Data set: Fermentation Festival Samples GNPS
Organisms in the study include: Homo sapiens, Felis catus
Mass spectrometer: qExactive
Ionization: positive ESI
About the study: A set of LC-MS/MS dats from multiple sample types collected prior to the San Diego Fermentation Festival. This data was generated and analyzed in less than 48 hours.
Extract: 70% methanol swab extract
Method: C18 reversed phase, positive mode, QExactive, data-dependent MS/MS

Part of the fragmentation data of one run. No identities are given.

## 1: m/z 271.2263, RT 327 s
105.0705	6
107.0859	22
109.1014	74
111.0806	6
111.1167	20
113.0962	51
119.0855	17
121.1013	23
123.1168	36
125.0957	4
125.1320	3
127.1117	100
133.1011	30
135.1166	18
137.0958	11
137.1324	23
139.1119	4
141.1278	4
147.1166	26
149.1326	6
151.1117	13
151.1480	12
153.1269	5
155.1065	4
155.1424	12
161.1319	20
165.1269	5
175.1470	8
179.1434	4
193.1952	3
207.2111	13
209.1207	3
217.1945	41
225.2209	16
235.2057	22
253.2168	5

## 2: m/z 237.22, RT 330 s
105.0335	8
107.0857	50
109.0651	7
109.1015	52
111.0443	46
111.0806	17
111.1169	8
113.0958	4
121.1013	78
123.1168	30
125.0964	15
125.1324	5
127.1119	6
131.0861	5
135.1166	100
137.1326	25
139.1110	5
141.0910	11
149.1327	63
155.1427	7
163.1483	30
175.1484	5
177.1635	8
181.1010	28
181.1576	6
195.1164	7
219.2102	100
237.2206	92

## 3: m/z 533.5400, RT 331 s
105.0338	100
106.0370	5
163.0751	76
164.0786	6
179.0013	2
197.0119	12
200.0590	2
209.0643	4
215.0225	3
240.0901	5
249.0958	1
252.0713	1
261.0775	3
277.0741	1
295.0845	4
301.0379	6
301.1084	8
319.0485	5
341.0683	2
362.1277	2
381.1003	46
382.1036	7
399.1109	23
400.1144	3
503.1371	93
504.1402	20
521.1484	3

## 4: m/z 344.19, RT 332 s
105.0338	100
106.0371	53
163.0751	95
164.0786	94

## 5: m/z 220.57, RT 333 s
105.0337	100
106.0369	2
163.0751	23
179.0013	6
197.0119	28
198.0157	1
215.0223	9

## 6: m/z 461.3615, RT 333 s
105.0702	1
107.0857	4
109.0650	7
109.1014	5
111.0806	3
111.1170	2
113.0599	3
119.0855	1
121.1012	3
123.1169	2
125.0961	3
127.0753	1
133.1011	2
135.1166	5
137.1322	1
145.1010	1
147.1168	1
149.1323	6
153.0908	100
159.1166	1
161.1326	1
163.1479	4
177.1635	3
179.1063	7
191.1792	1
203.1790	1
273.2570	2
275.2728	7
371.3303	1
379.3358	1
397.3461	2
415.3563	15
417.3362	1
425.3423	1
443.3516	13
461.3616	7

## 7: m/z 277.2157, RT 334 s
105.0702	48
107.0857	67
109.0649	24
109.1014	40
111.0807	11
119.0857	40
121.1013	35
123.0804	6
123.1170	20
125.0960	24
131.0852	11
133.1012	59
135.0803	10
135.1168	27
145.1007	6
147.0800	6
147.1169	39
149.1322	22
151.1116	100
157.1009	10
161.0959	6
161.1325	39
163.1476	11
165.1273	42
171.1165	17
175.1109	6
175.1481	14
179.1427	15
185.1323	10
207.1375	6
217.1949	6
231.2104	18
241.1949	6
249.2207	6
259.2055	16
277.2157	83

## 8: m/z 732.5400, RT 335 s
109.1019	1
111.1171	10
113.1329	3
117.0912	16
121.0647	1
125.0963	2
131.0705	6
131.0858	1
133.0859	100
161.1171	1
175.0960	4
177.1119	20
189.1118	1
221.1342	1
227.1270	4
447.3465	3

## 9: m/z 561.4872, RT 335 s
107.0858	11
109.1014	43
119.0856	13
121.0651	9
121.1013	16
123.1169	23
133.0860	16
135.1168	16
137.1324	16
149.1324	11
151.1481	16
159.1169	9
165.1639	15
173.1323	14
209.1534	13
223.1688	10
279.2316	13
293.2469	24
307.2627	38
319.2625	13
321.2782	26
335.2944	10
391.3561	18
405.3727	29
413.3395	11
417.3760	14
419.3879	35
427.3558	10
431.3896	9
433.4048	10
445.3629	14
449.3626	13
463.3773	16
525.4657	15
543.4761	47
561.4866	100

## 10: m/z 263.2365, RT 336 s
105.0701	16
107.0858	19
109.1014	61
111.0806	4
113.0962	2
119.0857	23
121.1013	30
123.0807	2
123.1169	32
127.1116	2
133.1010	34
135.1168	24
137.0962	4
137.1324	13
141.1275	2
147.1167	25
149.1326	21
151.1115	4
151.1476	7
161.1324	27
163.1480	18
165.1279	2
165.1636	14
167.1432	2
175.1477	22
177.1632	4
179.1792	12
189.1635	14
199.0634	9
203.1790	6
205.1952	5
217.0741	5
217.1950	6
219.2107	9
245.2261	100
263.2366	97

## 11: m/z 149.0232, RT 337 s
105.0338	14
111.0443	1
121.0285	17
149.0232	100

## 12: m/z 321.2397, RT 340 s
109.1018	2
214.8583	2
239.1310	4
257.1420	65
275.1526	100
293.1645	3
298.1367	2
303.2298	8
321.2399	46

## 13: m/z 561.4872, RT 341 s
105.0701	12
107.0857	14
109.1014	44
119.0856	17
121.0649	15
121.1012	21
123.1170	27
131.0853	14
133.0860	26
133.1009	16
135.1168	25
137.1320	12
149.1323	14
159.1167	15
163.1115	13
165.1635	13
173.1323	17
195.1373	16
209.1528	14
279.2324	13
293.2470	26
305.2465	17
307.2629	41
319.2615	18
321.2782	29
333.2773	13
405.3725	18
413.3392	20
419.3881	21
431.3948	28
433.4043	30
435.3467	13
449.3609	21
525.4655	30
543.4764	49
561.4863	100

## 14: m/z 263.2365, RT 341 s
105.0700	15
107.0856	16
109.1014	59
111.0807	5
111.1170	2
113.0965	2
119.0857	27
121.1013	33
123.1169	30
127.1114	3
133.1011	32
135.1167	26
137.0959	5
137.1323	14
147.1167	32
149.1324	23
151.1115	4
151.1478	10
161.1324	30
163.1479	18
165.1275	2
165.1637	17
167.1423	2
175.1479	23
177.1643	8
179.1789	11
189.1634	13
191.1795	2
199.0638	6
203.1791	6
205.1946	4
217.0746	7
217.1947	5
219.2103	7
245.2260	100
263.2365	99

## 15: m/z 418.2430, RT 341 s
123.0076	9
141.0180	42
159.0286	48
169.0129	65
187.0235	100
197.0078	3
197.0805	3
215.0183	32
215.0894	1
225.0753	8
243.0858	8
271.0806	6
271.1533	1
299.1484	2

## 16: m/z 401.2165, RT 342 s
113.0236	3
115.0392	1
123.0077	25
141.0181	90
143.0342	2
151.0024	2
159.0286	70
169.0129	100
187.0235	95
197.0079	3
197.0804	4
215.0182	13
225.0756	5
243.0857	2

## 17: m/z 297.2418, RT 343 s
105.0701	8
107.0858	20
109.1014	100
111.0804	6
113.0963	13
119.0855	11
121.1013	25
123.1169	38
125.0961	16
127.1118	12
131.0852	6
133.1012	13
135.1167	22
137.1324	15
141.1273	8
145.1011	8
147.1167	24
149.1323	14
153.1273	7
155.1064	10
159.1162	6
161.1323	10
163.1115	7
163.1483	9
165.1273	9
167.1429	9
169.1221	28
173.1322	10
181.1588	6
187.1478	8
233.2261	8
243.2106	10
251.2371	6
261.2209	13
279.2315	36
297.2401	17

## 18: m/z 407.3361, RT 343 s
107.0707	3
109.1012	4
111.1169	8
117.0910	3
121.0651	1
121.1014	1
125.0958	1
133.0859	100
135.1167	1
149.1322	1
151.0964	7
159.1163	1
177.1120	12
195.1232	6
239.1484	10
402.1712	2
407.3304	3

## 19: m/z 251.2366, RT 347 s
107.0859	5
109.1014	39
111.1171	3
121.1012	19
123.1171	8
127.1116	2
135.1167	11
137.1323	1
139.1118	2
141.1272	12
149.1324	3
151.1480	11
155.1428	3
169.1585	100
183.1744	5
195.1746	2
233.2259	3
251.2366	45

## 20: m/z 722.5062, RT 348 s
102.0680	1
107.0493	1
117.0910	4
119.0493	3
119.0857	3
121.0649	33
131.0703	11
133.0859	100
135.0802	9
135.1167	1
145.1009	1
147.0803	22
149.0960	17
163.0747	2
163.1117	8
165.0907	21
167.1064	3
173.0956	2
175.0962	4
175.1102	2
177.1123	19
177.1274	3
184.0724	1
191.1066	5
193.1225	5
207.1379	1
209.1171	5
211.1331	1
235.1326	1
245.1899	1
247.2052	64
261.2212	3
273.2203	5
289.2512	4
291.2313	54
447.3463	4

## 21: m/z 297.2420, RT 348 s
107.0857	13
109.1014	18
111.0808	4
121.1013	17
123.1169	7
125.0960	2
131.0854	3
133.1014	3
135.0803	2
135.1167	19
137.0960	2
137.1321	4
141.1273	8
145.1012	3
147.1170	2
149.0961	5
149.1322	6
151.1479	5
153.0909	2
153.1272	40
159.1166	3
161.1324	2
163.1113	4
163.1477	2
169.1585	23
173.1321	2
177.1271	2
177.1636	2
181.1584	2
183.1378	100
219.2095	2
233.2262	8
243.2102	5
251.2365	22
261.2206	7
279.2312	9

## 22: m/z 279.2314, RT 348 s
105.0702	7
107.0858	57
109.1014	49
111.0808	12
117.0701	5
119.0854	9
121.1012	51
123.1169	19
125.0958	6
131.0853	11
133.1011	9
135.0804	11
135.1168	66
137.0963	6
137.1325	11
141.1276	5
145.1012	9
147.1166	7
149.0961	15
149.1323	15
151.1478	7
153.1272	100
159.1168	9
161.1324	5
163.1119	8
163.1482	7
173.1324	7
177.1635	5
181.1582	5
183.1380	22
219.2105	7
233.2260	13
243.2098	13
251.2365	10
261.2207	19
279.2317	20

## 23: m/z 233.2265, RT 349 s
105.0703	1
107.0857	25
109.1015	17
121.1013	100
123.1168	8
135.1167	76
137.1324	11
149.1323	31
151.1480	13
163.1479	9
165.1632	3
177.1637	5
191.1789	5
233.2259	78

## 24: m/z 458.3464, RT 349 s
102.0678	2
103.0544	2
107.0858	2
109.1014	2
119.0494	2
119.0857	2
121.0649	100
121.1009	3
123.1166	3
125.0961	2
133.0859	85
135.0803	3
135.1167	2
139.0756	2
147.0804	14
149.0962	4
149.1321	2
160.0453	1
163.1116	3
165.0909	72
167.1064	1
177.1120	12
191.1070	2
209.1169	24
227.1275	4
247.2054	31
271.1528	3
291.2314	30
315.1795	25
404.3222	2
447.3478	4

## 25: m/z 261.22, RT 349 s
105.0701	5
107.0858	15
109.1014	9
117.0700	5
119.0857	9
121.1013	20
123.1168	4
131.0856	14
133.1012	10
135.0806	6
135.1167	17
137.0962	3
137.1322	3
145.1011	10
147.1166	9
149.0229	5
149.0960	12
149.1323	13
151.1480	3
159.1167	10
161.1321	9
163.1116	5
163.1480	8
173.1326	10
175.1482	4
177.1273	6
177.1636	8
179.1431	5
187.1481	8
189.1634	3
191.1431	3
201.1637	3
217.1940	4
233.2258	6
243.2104	42
261.2209	100

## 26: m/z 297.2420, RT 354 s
105.0703	4
107.0858	60
109.1014	28
111.0434	2
111.0807	4
121.1013	100
123.1171	11
131.0851	4
133.1012	3
135.0799	3
135.1167	81
137.1323	15
139.0753	2
145.1011	4
147.1162	5
149.0957	8
149.1321	33
151.1481	12
153.0907	4
153.1274	4
159.1165	8
161.1320	7
163.1111	3
163.1477	12
165.1646	2
167.1428	32
169.1224	2
173.1330	3
177.1639	9
183.1379	4
187.1473	2
191.1789	4
233.2260	66
233.2483	4
243.2106	18
261.2213	11

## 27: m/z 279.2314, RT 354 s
105.0702	4
107.0857	62
109.1014	37
111.0805	4
119.0854	7
121.1013	100
123.1165	17
125.0599	3
125.0960	3
131.0854	9
133.1014	7
135.0804	4
135.1167	68
137.1326	14
139.0757	3
145.1009	8
147.1168	7
149.0233	14
149.0953	6
149.1324	29
151.1473	14
153.0898	2
153.1276	4
159.1167	4
161.1324	7
163.1112	7
163.1478	11
165.1630	2
167.1426	20
173.1323	6
177.1635	4
191.1784	3
233.2259	39
243.2106	18
261.2208	13
279.2323	7

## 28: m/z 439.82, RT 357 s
102.0678	6
109.1013	1
111.1171	2
113.1328	1
117.0911	2
121.9183	1
124.0807	3
125.1328	1
131.0703	2
133.0858	100
134.0892	23
151.0964	4
177.1115	15
178.1154	2
195.1229	5
196.1265	3
239.1477	11
240.1525	10

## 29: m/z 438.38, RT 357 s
111.1169	5
113.1326	3
117.0911	2
127.1482	2
133.0858	100
151.0963	8
177.1119	15
195.1227	6
239.1486	27
421.3505	3

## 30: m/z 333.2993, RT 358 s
107.0704	14
111.1170	4
111.9456	2
113.1329	3
133.0859	65
151.0963	100
164.2144	2
308.1545	2
